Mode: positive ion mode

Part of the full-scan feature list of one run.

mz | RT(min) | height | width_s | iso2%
291.875 | 14.21 | 7.1e0 | 3 | -
146.984 | 14.21 | 6.8e0 | 6 | -
692.627 | 14.21 | 6.1e0 | 5 | -
568.543 | 14.22 | 1.0e1 | 4 | -
142.991 | 14.23 | 2.6e1 | 8 | -
648.587 | 14.23 | 8.1e0 | 4 | -
256.903 | 14.24 | 1.4e1 | 6 | -
178.984 | 14.24 | 7.1e0 | 4 | -
806.300 | 14.24 | 6.1e0 | 4 | -
131.532 | 14.24 | 5.1e0 | 6 | -
284.901 | 14.25 | 2.6e1 | 4 | -
335.247 | 14.25 | 2.6e1 | 6 | -
498.286 | 14.25 | 1.6e1 | 2 | -
578.512 | 14.25 | 1.1e1 | 9 | -
526.486 | 14.25 | 1.1e1 | 5 | -
244.881 | 14.25 | 1.0e1 | 6 | -
636.581 | 14.25 | 8.1e0 | 4 | -
141.981 | 14.26 | 4.4e1 | 5 | -
384.167 | 14.26 | 4.3e1 | 4 | -
729.416 | 14.26 | 1.5e1 | 3 | -
576.509 | 14.26 | 9.1e0 | 6 | -
728.434 | 14.27 | 2.7e1 | 6 | -
813.312 | 14.27 | 2.0e1 | 6 | -
223.982 | 14.27 | 2.0e1 | 11 | -
693.395 | 14.27 | 1.5e1 | 5 | -
154.984 | 14.27 | 5.1e0 | 4 | -
186.978 | 14.28 | 3.4e1 | 3 | -
566.506 | 14.28 | 1.1e1 | 3 | -
536.468 | 14.28 | 8.7e0 | 5 | -
335.142 | 14.29 | 7.1e0 | 5 | -
311.236 | 14.30 | 9.1e0 | 6 | -
207.016 | 14.30 | 5.1e0 | 4 | -
145.957 | 14.31 | 3.6e1 | 15 | -
551.496 | 14.31 | 6.7e0 | 4 | -
141.986 | 14.32 | 4.0e1 | 4 | -
384.173 | 14.32 | 3.9e1 | 4 | -
115.972 | 14.32 | 2.4e1 | 4 | -
487.323 | 14.32 | 1.9e1 | 7 | -
399.282 | 14.32 | 1.1e1 | 3 | -
183.967 | 14.32 | 6.1e0 | 4 | -
